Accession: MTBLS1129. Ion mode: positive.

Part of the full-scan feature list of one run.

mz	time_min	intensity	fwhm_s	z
325.322	6.00	1.4e4	3	-
457.228	6.00	8.4e3	3	-
306.279	6.00	4.0e3	3	-
643.275	6.01	1.0e4	4	1
537.260	6.01	6.5e3	3	-
508.341	6.01	4.5e3	4	-
298.045	6.01	3.0e4	3	-
198.941	6.01	1.3e4	1	-
518.289	6.02	3.3e4	3	2
457.401	6.02	1.9e4	3	1
510.301	6.02	4.3e3	3	2
563.310	6.02	3.4e3	3	2
621.281	6.02	3.2e4	3	1
627.296	6.02	2.6e4	3	1
521.985	6.02	2.0e4	2	-
313.634	6.02	1.7e4	4	2
531.324	6.02	1.4e4	2	2
551.310	6.02	1.3e4	3	2
550.301	6.02	1.2e4	3	2
588.314	6.02	1.2e4	4	1
184.072	6.02	1.2e4	2	-
459.355	6.02	1.0e4	3	-
281.645	6.02	1.0e4	3	2
319.194	6.02	9.9e3	4	1
372.527	6.02	9.4e3	3	3
240.099	6.02	8.5e3	2	-
798.977	6.02	8.3e3	2	2
330.619	6.02	7.7e3	4	-
581.799	6.02	7.4e3	3	2
626.271	6.02	5.7e3	4	-
438.294	6.02	5.7e3	5	-
619.260	6.02	5.5e3	3	1
610.307	6.02	4.8e3	3	1
642.245	6.02	4.8e3	3	-
522.144	6.02	4.7e3	2	-
506.737	6.02	4.6e3	3	2
801.978	6.02	4.1e3	2	2
287.128	6.02	4.0e3	3	-
689.259	6.02	3.8e3	4	1
367.203	6.02	3.6e3	3	3
314.305	6.03	5.5e3	3	1
308.622	6.03	5.2e3	3	2
386.326	6.03	4.7e3	4	1
316.608	6.03	3.9e3	4	2
594.265	6.03	3.5e3	4	-
338.108	6.03	3.5e3	4	2
497.281	6.03	4.6e3	2	2
327.074	6.03	3.7e3	3	-
279.092	6.04	9.6e3	32	-
458.264	6.05	4.3e3	4	-
237.619	6.05	5.8e3	4	2
431.186	6.06	6.2e3	4	1
472.341	6.06	5.2e3	3	-
464.305	6.07	8.8e3	3	1
81.521	6.07	2.2e4	113	-
605.550	6.07	5.9e3	106	-
239.969	6.08	6.9e3	2	-
627.532	6.08	3.3e3	13	-
255.945	6.09	9.6e3	14	-
272.936	6.09	6.4e3	2	-
103.955	6.09	4.9e3	99	-
126.989	6.09	4.0e3	22	-
184.984	6.09	3.6e3	51	-
369.351	6.09	2.4e4	51	-
143.996	6.09	1.5e4	15	-
184.003	6.09	9.4e3	6	-
426.296	6.09	7.5e3	2	1
165.989	6.09	4.5e3	10	-
303.232	6.09	4.0e3	3	1
282.903	6.09	3.4e3	4	-
330.335	6.10	1.4e4	4	1
616.343	6.10	3.9e3	5	1
125.084	6.10	3.8e3	25	-
488.274	6.10	3.5e3	2	-
466.293	6.11	2.9e4	3	1
386.326	6.11	2.0e4	3	1
252.623	6.11	4.0e3	3	-
448.341	6.11	2.2e4	3	1
239.966	6.11	6.8e3	5	-
272.933	6.11	6.6e3	8	-
462.228	6.11	3.8e3	2	-
235.169	6.12	2.2e4	3	-
468.346	6.12	7.0e3	3	1
231.618	6.12	6.7e3	3	2
446.262	6.12	4.4e3	2	-
419.185	6.12	3.9e3	3	-
229.139	6.12	3.5e3	6	-
273.646	6.13	1.7e4	3	2
370.354	6.13	6.5e3	18	-
464.314	6.13	6.2e3	3	1
528.308	6.13	5.8e3	3	1
371.264	6.13	4.6e3	10	-
363.287	6.13	3.8e3	4	1
301.075	6.13	3.6e3	34	-
229.142	6.14	3.4e3	4	-
492.241	6.14	2.7e4	3	1
530.320	6.14	1.6e4	3	1
490.224	6.14	8.1e3	3	-
245.615	6.14	5.0e3	3	-
288.600	6.14	4.2e3	2	-
446.323	6.14	3.7e3	2	1
259.147	6.14	3.6e3	2	-
449.197	6.15	2.1e4	3	1
454.511	6.15	7.2e3	2	-
538.243	6.15	6.4e3	3	-
304.655	6.15	5.8e3	3	2
311.258	6.15	5.8e3	3	1
474.254	6.15	5.8e3	3	-
568.334	6.15	4.8e3	3	1
255.628	6.15	3.8e3	2	-
327.230	6.15	3.6e3	8	-
282.281	6.15	3.5e3	3	-
570.354	6.15	2.4e4	3	1
546.354	6.15	1.2e4	3	1
506.359	6.15	5.7e3	3	-
292.655	6.15	3.8e3	3	-
279.233	6.16	2.0e4	4	-
286.310	6.16	1.3e4	3	1
592.336	6.16	5.6e3	3	1
513.261	6.16	3.8e3	2	2
494.294	6.16	2.6e4	2	2
250.627	6.16	6.5e3	3	2
486.299	6.16	4.1e3	2	2
987.574	6.16	3.5e3	2	-
276.654	6.17	3.0e4	3	2
497.972	6.17	1.8e4	2	-
301.634	6.17	1.7e4	4	1
991.668	6.17	1.1e4	2	1
763.477	6.17	9.9e3	3	-
269.647	6.17	8.7e3	2	2
457.202	6.17	8.3e3	3	1
526.300	6.17	6.9e3	3	2
484.280	6.17	6.8e3	3	1
797.477	6.17	6.5e3	2	2
805.463	6.17	5.3e3	3	2
992.662	6.17	5.3e3	2	1
527.309	6.17	4.6e3	3	2
602.273	6.17	4.1e3	3	-
258.640	6.17	3.9e3	2	-
406.757	6.17	3.5e3	3	2
239.633	6.17	3.4e3	4	-
557.287	6.17	3.3e3	3	-
336.221	6.17	3.0e4	3	1
280.170	6.17	2.0e4	3	2
507.325	6.17	1.7e4	2	2
564.314	6.17	1.6e4	3	1
762.977	6.17	1.5e4	2	2
518.732	6.17	1.4e4	2	-
295.194	6.17	1.2e4	3	1
259.658	6.17	1.2e4	3	2
356.527	6.17	1.1e4	3	3
502.347	6.17	9.3e3	3	1
557.798	6.17	9.0e3	3	2
479.330	6.17	8.6e3	3	-
318.621	6.17	7.2e3	4	-
318.120	6.17	7.1e3	3	-
618.247	6.17	6.4e3	3	-
267.943	6.17	6.4e3	2	-
354.231	6.17	5.9e3	3	1
665.260	6.17	5.8e3	4	1
374.188	6.17	5.8e3	4	2
619.263	6.17	5.4e3	4	1
524.297	6.17	5.0e3	3	2
788.983	6.17	4.4e3	2	2
595.259	6.17	4.3e3	3	1
765.979	6.17	4.2e3	2	2
297.149	6.17	4.1e3	3	-
351.203	6.17	3.5e3	3	3
406.762	6.17	3.4e3	3	2
268.660	6.18	3.3e4	3	2
586.307	6.18	1.0e4	3	-
340.321	6.18	7.0e3	5	-
549.303	6.18	6.9e3	3	2
576.281	6.18	4.9e3	3	1
648.275	6.18	4.6e3	3	1
565.780	6.18	4.1e3	3	-
302.135	6.18	6.2e3	4	-
758.567	6.20	3.6e3	86	-
144.982	6.21	5.7e3	97	-
337.272	6.22	5.6e3	4	1
141.982	6.22	1.4e4	61	-
239.966	6.22	6.2e3	3	-
371.265	6.22	4.7e3	9	-
231.907	6.22	4.1e3	4	-
225.911	6.23	4.2e3	113	-
61.008	6.23	6.8e3	115	-
99.513	6.23	4.6e3	62	-
184.984	6.23	3.7e3	5	-
124.086	6.24	2.8e4	77	-
303.231	6.24	1.2e4	4	1
115.963	6.24	5.5e3	115	-
185.115	6.24	4.8e3	4	-
499.213	6.24	3.3e3	3	-
504.308	6.24	3.3e4	3	1
90.507	6.24	1.2e4	55	-
184.003	6.24	8.7e3	2	-
98.961	6.24	7.7e3	59	-
464.310	6.24	5.5e3	4	-
91.505	6.24	5.0e3	57	-
165.990	6.24	4.4e3	8	-
271.629	6.24	3.7e3	2	-
481.202	6.24	3.5e3	2	-
478.827	6.25	2.0e4	2	-
796.538	6.25	1.2e4	3	1
479.831	6.25	1.2e4	2	-
479.938	6.25	3.7e3	1	-
434.257	6.25	8.8e3	3	-
370.351	6.25	5.4e3	2	-
325.228	6.25	4.2e3	3	-
334.631	6.25	3.4e3	2	-
217.632	6.26	7.1e3	3	-
642.361	6.26	5.7e3	4	1
630.306	6.26	5.0e3	2	-
284.668	6.26	4.1e3	3	-
319.652	6.26	3.6e3	3	2
314.237	6.26	3.4e4	1	-
600.351	6.27	1.4e4	2	1
336.309	6.27	1.3e4	2	-
288.600	6.27	1.3e4	2	2
555.234	6.27	1.3e4	1	1
398.326	6.27	1.1e4	3	1
782.563	6.27	1.1e4	2	1
757.463	6.27	1.1e4	3	1
725.555	6.27	1.1e4	1	1
151.096	6.27	7.9e3	2	-
584.307	6.27	7.8e3	2	-
542.319	6.27	7.3e3	1	-
329.209	6.27	6.9e3	2	-
808.582	6.27	6.2e3	1	-
780.549	6.27	5.7e3	2	-
622.197	6.27	5.3e3	2	-
370.357	6.27	4.9e3	2	-
561.145	6.27	4.1e3	2	-
577.217	6.27	3.7e3	2	-
380.334	6.27	3.4e3	2	-
538.244	6.27	3.0e4	2	1
492.744	6.27	2.5e4	2	1
718.881	6.27	2.2e4	2	2
259.150	6.27	2.0e4	2	-
484.252	6.27	1.7e4	2	2
247.633	6.27	1.5e4	2	-
510.213	6.27	1.3e4	2	-
265.596	6.27	1.1e4	2	-
467.207	6.27	8.8e3	3	-
560.224	6.27	8.0e3	2	-
353.165	6.27	7.4e3	2	-
710.889	6.27	6.9e3	2	2
501.225	6.27	6.0e3	2	-
478.196	6.27	5.7e3	2	-
499.724	6.27	4.6e3	2	-
522.267	6.27	4.2e3	1	-
553.210	6.27	3.8e3	2	-
729.865	6.27	3.7e3	1	-
436.495	6.28	3.3e4	2	-
465.278	6.28	2.4e4	2	2
472.214	6.28	2.0e4	3	-
929.547	6.28	2.0e4	2	1
476.498	6.28	1.9e4	2	-
455.955	6.28	1.4e4	1	-
757.473	6.28	1.1e4	5	-
760.581	6.28	1.1e4	41	-
431.186	6.28	1.0e4	3	1
603.298	6.28	9.6e3	2	-
902.475	6.28	9.6e3	2	-
884.470	6.28	9.4e3	2	1
967.504	6.28	8.0e3	2	-
248.620	6.28	6.1e3	2	-
946.022	6.28	6.0e3	1	-
951.536	6.28	5.5e3	2	-
375.201	6.28	4.6e3	3	-
271.980	6.28	4.4e3	3	-
532.771	6.28	3.7e3	1	-
415.221	6.28	3.6e3	4	-
963.492	6.28	3.6e3	1	1
248.142	6.28	3.6e3	2	-
390.338	6.28	3.4e3	2	-
393.240	6.28	1.4e4	3	1
283.282	6.28	7.7e3	3	-
475.256	6.28	6.9e3	2	-
611.254	6.28	4.5e3	2	-
513.261	6.29	3.1e4	2	2
739.905	6.29	2.5e4	2	2
472.770	6.29	2.0e4	3	-
988.069	6.29	1.6e4	2	1
993.119	6.29	1.5e4	2	1
505.277	6.29	1.0e4	2	2
979.579	6.29	7.5e3	1	2
731.916	6.29	7.1e3	2	2
540.317	6.29	4.7e3	5	-
143.953	6.29	4.0e3	5	-
537.287	6.29	3.8e3	2	-
491.730	6.29	3.7e3	2	-
971.594	6.29	2.8e4	3	1
494.517	6.29	2.3e4	2	-
752.943	6.29	2.0e4	2	2
463.763	6.29	1.6e4	3	2
760.929	6.29	1.0e4	3	2
792.430	6.29	8.4e3	2	2
506.278	6.29	6.2e3	4	-
464.776	6.29	6.1e3	3	-
342.512	6.29	5.9e3	2	-
647.437	6.29	5.0e3	6	1
136.931	6.29	4.8e3	6	-
744.956	6.29	4.6e3	3	2
769.909	6.29	3.4e3	3	-
50.858	6.29	3.3e3	2	-
581.296	6.30	3.1e4	2	-
259.658	6.30	2.6e4	4	-
981.629	6.30	1.8e4	3	2
660.491	6.30	1.4e4	2	1
837.841	6.30	1.2e4	3	3
450.356	6.30	8.4e3	3	1
553.796	6.30	6.7e3	6	-
729.411	6.30	5.8e3	2	-
503.279	6.31	3.0e4	3	-
990.117	6.31	2.4e4	3	1
990.617	6.31	1.4e4	2	-
685.390	6.31	9.7e3	3	1
730.405	6.31	7.6e3	4	1
741.956	6.31	5.3e3	3	2
832.516	6.31	4.8e3	3	3
998.293	6.31	3.6e3	2	-
502.214	6.31	2.9e4	2	-
503.439	6.31	1.4e4	2	-
926.515	6.31	1.3e4	4	1
993.820	6.31	1.1e4	2	-
523.300	6.31	1.1e4	2	2
502.343	6.31	9.5e3	3	-
291.617	6.31	7.4e3	5	2
140.543	6.31	6.4e3	5	-
997.953	6.31	5.1e3	3	-
770.966	6.31	5.0e3	1	2
98.983	6.31	4.9e3	3	-
419.257	6.31	4.0e3	4	-
771.965	6.32	3.2e4	3	2
500.986	6.32	2.2e4	3	-
258.643	6.32	2.2e4	4	-
507.553	6.32	1.6e4	3	-
763.619	6.32	1.1e4	2	-
641.367	6.32	9.1e3	3	1
159.947	6.32	8.2e3	5	-
336.220	6.32	7.0e3	5	-
517.312	6.32	2.7e4	4	-
525.300	6.32	2.6e4	4	2
516.047	6.32	1.6e4	3	-
485.779	6.32	1.4e4	4	-
260.159	6.32	1.1e4	4	2
681.421	6.32	6.2e3	3	3
603.411	6.32	4.4e3	6	-
812.944	6.32	3.4e3	4	-
518.732	6.33	2.3e4	4	-
522.797	6.33	1.7e4	4	-
485.774	6.33	1.4e4	4	-
517.815	6.33	7.0e3	4	-
314.029	6.33	5.8e3	4	-
200.974	6.33	5.0e3	6	-
362.518	6.33	3.9e3	3	3
521.638	6.33	1.3e4	4	3
366.336	6.33	9.3e3	4	-
997.678	6.33	8.9e3	5	-
357.194	6.33	8.6e3	3	-
268.318	6.33	8.1e3	4	-
730.903	6.33	5.8e3	4	-
148.532	6.33	5.5e3	5	-
275.634	6.33	4.6e3	5	-
792.434	6.33	4.6e3	1	-
539.288	6.33	4.2e3	3	-
295.642	6.33	3.8e3	5	-
444.368	6.34	3.0e4	2	-
269.160	6.34	1.5e4	4	-
297.148	6.34	1.3e4	6	2
482.737	6.34	1.2e4	5	2
796.974	6.34	8.5e3	4	-
298.144	6.34	6.8e3	5	-
296.056	6.34	6.1e3	3	-
516.647	6.34	4.9e3	4	3
268.824	6.34	4.6e3	4	-
275.131	6.34	3.9e3	3	-
775.985	6.34	2.9e4	3	2
289.177	6.34	2.2e4	5	2
177.957	6.34	1.6e4	7	-
351.201	6.34	1.3e4	4	3
374.188	6.34	1.1e4	5	2
805.464	6.34	1.0e4	4	2
595.263	6.34	9.5e3	4	-
342.335	6.34	9.1e3	4	1
543.273	6.34	7.6e3	4	2
564.771	6.34	5.6e3	5	-
768.002	6.34	5.2e3	3	2
290.177	6.34	5.0e3	5	-
351.866	6.34	4.9e3	3	3
554.295	6.34	4.2e3	5	-
765.980	6.35	2.9e4	3	2
564.315	6.35	2.1e4	6	1
557.796	6.35	1.2e4	3	2
565.782	6.35	1.1e4	3	2
534.790	6.35	1.1e4	4	1
570.354	6.35	7.7e3	3	1
557.291	6.35	7.3e3	4	-
797.474	6.35	1.3e4	4	2
